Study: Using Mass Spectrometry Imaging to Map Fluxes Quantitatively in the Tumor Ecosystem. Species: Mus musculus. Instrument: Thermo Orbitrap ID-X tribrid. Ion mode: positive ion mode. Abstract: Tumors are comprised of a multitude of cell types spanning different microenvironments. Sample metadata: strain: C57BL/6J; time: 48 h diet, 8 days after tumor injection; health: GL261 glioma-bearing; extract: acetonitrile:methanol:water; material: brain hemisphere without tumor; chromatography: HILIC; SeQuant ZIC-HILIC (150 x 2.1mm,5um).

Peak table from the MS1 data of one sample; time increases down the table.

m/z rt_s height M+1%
257.973 560 3.6e3 -
126.103 562 3.4e4 12
109.076 562 3.0e4 9
184.073 562 1.6e4 -
93.045 562 6.9e3 -
115.087 562 6.8e3 -
157.029 562 6.5e3 -
173.081 562 4.3e3 -
553.846 562 3.5e3 -
80.024 562 2.6e3 -
124.059 562 2.6e3 -
130.159 563 1.4e4 -
145.134 563 1.0e4 -
123.964 563 8.5e3 -
158.154 563 7.6e3 -
116.071 563 7.4e3 -
166.086 563 7.3e3 -
86.060 563 6.1e3 -
152.071 563 5.2e3 -
116.002 563 4.7e3 -
125.107 563 3.8e3 -
88.233 563 2.3e3 -
212.092 565 5.3e4 -
132.077 565 1.3e4 -
234.077 565 6.5e3 -
89.060 565 4.3e3 -
214.099 565 3.9e3 -
134.117 565 3.9e3 -
81.045 567 6.4e4 -
352.928 567 4.5e4 -
104.037 567 1.4e4 -
175.144 567 1.1e4 -
190.107 567 9.7e3 -
83.060 567 7.5e3 -
93.045 567 7.0e3 -
95.060 567 5.3e3 -
202.968 567 4.7e3 -
118.086 567 3.9e3 -
90.055 567 3.3e3 -
105.055 567 3.1e3 -
137.046 567 2.9e3 -
79.042 569 6.4e4 -
138.091 569 1.8e4 -
87.044 569 8.1e3 -
99.055 569 5.8e3 -
103.075 569 5.8e3 -
88.076 569 5.6e3 -
164.128 569 4.3e3 -
528.887 569 3.4e3 -
114.055 569 3.0e3 -
142.086 569 2.5e3 -
156.077 571 3.4e4 7
134.012 571 3.5e3 -
107.060 571 3.2e3 -
203.150 573 1.2e4 -
152.071 575 1.3e4 -
114.091 575 9.3e3 -
100.076 575 5.6e3 -
111.055 575 3.8e3 -
78.009 575 3.2e3 -
149.023 575 2.7e3 -
131.118 577 6.9e3 -
123.040 577 5.0e3 -
164.128 577 4.9e3 -
191.091 577 4.9e3 -
202.228 577 4.2e3 -
530.903 577 3.1e3 -
202.924 577 2.8e3 -
203.150 579 2.6e4 19
130.159 579 1.3e4 -
112.051 579 1.0e4 -
83.060 579 7.5e3 -
123.100 579 7.0e3 -
87.044 579 6.2e3 -
72.081 579 4.6e3 -
127.087 579 3.9e3 -
102.055 579 3.0e3 -
90.021 579 2.6e3 -
169.086 579 2.3e3 -
177.975 581 1.3e4 -
184.073 581 8.0e3 -
116.143 581 5.7e3 -
420.970 581 4.8e3 -
150.055 581 4.1e3 -
594.801 581 2.9e3 -
656.775 581 2.6e3 -
92.036 583 5.7e4 -
352.928 583 4.8e4 -
236.934 583 7.8e3 -
116.071 585 5.5e3 -
109.076 585 4.3e3 -
471.885 585 3.9e3 -
100.024 585 3.2e3 -
139.050 585 3.1e3 -
306.082 587 9.3e3 -
83.060 587 7.3e3 -
84.081 587 5.0e3 -
194.117 587 2.9e3 -
365.207 587 2.4e3 -
434.871 587 2.4e3 -
80.049 589 1.7e4 -
190.163 589 1.7e4 -
178.975 589 1.3e4 -
123.964 589 1.2e4 -
190.107 589 9.8e3 -
121.086 589 9.7e3 -
139.123 589 6.8e3 -
151.061 589 3.3e3 -
91.054 589 3.0e3 -
91.029 591 5.4e4 -
189.158 591 4.2e4 -
104.037 591 1.5e4 -
203.086 591 1.5e4 -
331.107 591 1.2e4 -
329.100 591 1.2e4 -
130.086 591 1.0e4 -
330.104 591 1.0e4 -
112.051 591 9.8e3 -
332.110 591 9.3e3 -
184.073 591 8.1e3 -
328.097 591 7.7e3 -
115.087 591 7.7e3 -
100.076 591 6.8e3 -
123.100 591 6.4e3 -
333.114 591 6.0e3 -
344.059 591 5.6e3 -
304.066 591 5.2e3 -
327.094 591 4.9e3 -
111.092 591 4.4e3 -
150.055 591 3.8e3 -
162.009 591 3.4e3 -
213.073 591 3.2e3 -
103.131 591 3.1e3 -
74.060 591 2.9e3 -
395.891 591 2.5e3 -
314.111 591 2.4e3 -
322.077 593 2.4e4 20
138.091 593 2.1e4 -
114.091 593 8.5e3 -
152.071 593 8.0e3 -
236.934 593 6.5e3 -
95.060 593 5.8e3 -
129.102 593 3.5e3 -
238.935 593 2.9e3 -
81.045 594 5.8e4 -
280.994 594 6.9e3 -
100.112 594 4.3e3 -
190.067 594 2.6e3 -
79.042 596 6.7e4 -
145.134 596 1.0e4 -
93.040 596 9.6e3 -
103.075 596 6.0e3 -
214.927 596 5.1e3 -
159.061 596 3.3e3 -
110.060 596 3.2e3 -
138.066 596 3.1e3 -
254.949 598 1.8e4 -
177.975 598 1.2e4 -
454.858 598 1.0e4 -
184.073 598 7.1e3 -
123.080 598 4.8e3 -
202.924 598 3.7e3 -
200.128 598 2.7e3 -
411.918 600 1.6e4 -
139.123 600 7.2e3 -
412.864 600 3.1e3 -
133.063 600 2.8e3 -
276.989 600 2.4e3 -
590.801 600 2.4e3 -
103.956 602 7.2e3 -
106.053 602 4.4e3 -
111.055 602 4.2e3 -
112.076 602 2.9e3 -
152.082 602 2.8e3 -
629.838 602 2.5e3 -
770.809 602 2.5e3 -
575.828 602 2.3e3 -
158.154 604 9.1e3 -
115.087 604 9.0e3 -
188.070 604 6.2e3 -
170.118 604 4.5e3 -
147.113 604 3.0e3 -
89.070 604 2.7e3 -
236.938 606 7.2e4 -
74.096 606 5.5e4 -
144.980 606 2.5e4 -
105.045 606 1.6e4 -
123.964 606 1.3e4 -
112.051 606 1.0e4 -
114.091 606 1.0e4 -
131.118 606 7.9e3 -
87.044 606 7.2e3 -
141.051 606 6.6e3 -
494.851 606 5.4e3 -
84.044 606 3.9e3 -
100.112 606 3.8e3 -
203.183 606 3.5e3 -
88.066 606 3.4e3 -
102.055 606 3.2e3 -
204.089 606 3.0e3 -
